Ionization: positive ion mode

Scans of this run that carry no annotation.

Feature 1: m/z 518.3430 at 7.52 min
**dominant (>50%)** 518.343
**trace (<5%)** 133.085; 507.353; 89.058; 395.228; 507.856; 515.335; 177.112; 515.863; 516.360; 188.105; 166.090; 232.127; 210.117

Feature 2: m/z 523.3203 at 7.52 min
**dominant (>50%)** 523.320
**minor (5-20%)** 138.031; 160.046; 147.037; 411.198; 204.073; 182.059; 309.279; 205.016
**trace (<5%)** 257.103; 160.989; 520.349; 226.086; 521.345

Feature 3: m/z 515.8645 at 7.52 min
**dominant (>50%)** 89.058; 507.353; 133.086; 395.227; 507.854; 144.077
**major (20-50%)** 188.103; 166.090; 210.118; 177.111; 395.725; 232.132; 254.144; 508.357

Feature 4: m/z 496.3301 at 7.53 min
**dominant (>50%)** 496.329
**trace (<5%)** 89.058; 133.085; 373.213; 177.112; 485.340; 188.104; 166.090; 210.116; 144.077; 493.846; 493.321; 373.719; 485.836

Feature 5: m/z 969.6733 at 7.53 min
**dominant (>50%)** 969.674
**trace (<5%)** 965.719; 966.725

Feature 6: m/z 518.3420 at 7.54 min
**dominant (>50%)** 518.342
**major (20-50%)** 309.280
**trace (<5%)** 177.111; 310.281; 89.060; 516.364; 503.396; 133.085; 232.127; 507.850; 188.101; 507.350; 395.229; 210.117

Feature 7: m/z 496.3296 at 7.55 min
**dominant (>50%)** 496.330
**trace (<5%)** 89.059; 485.339; 188.104; 373.213; 493.320; 493.822; 133.087; 254.144; 210.115; 177.114; 485.844; 144.078; 494.339

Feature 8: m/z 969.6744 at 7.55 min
**dominant (>50%)** 969.673
**trace (<5%)** 965.723; 966.719; 967.726; 967.664

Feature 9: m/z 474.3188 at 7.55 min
**dominant (>50%)** 474.316
**minor (5-20%)** 133.085; 309.281; 89.057
**trace (<5%)** 177.112; 188.103; 471.814; 471.309; 351.199; 155.100; 102.068; 221.135; 166.087; 459.367

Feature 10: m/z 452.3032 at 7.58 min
**dominant (>50%)** 452.303
**trace (<5%)** 89.059; 449.799; 374.190; 449.295; 435.328; 155.098; 199.124; 133.083; 177.112; 436.318; 307.672; 144.073; 329.191

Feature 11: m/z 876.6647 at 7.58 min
**dominant (>50%)** 876.667
**major (20-50%)** 133.084
**minor (5-20%)** 89.057; 859.637; 177.112; 873.569; 117.088
**trace (<5%)** 860.649; 131.071; 141.166; 874.580; 225.265; 357.336; 184.075

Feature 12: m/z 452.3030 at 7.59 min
**dominant (>50%)** 452.304
**trace (<5%)** 449.799; 133.088; 437.236; 374.193; 135.117; 184.948; 329.191; 149.092; 383.190; 227.037; 372.191; 146.037; 188.104
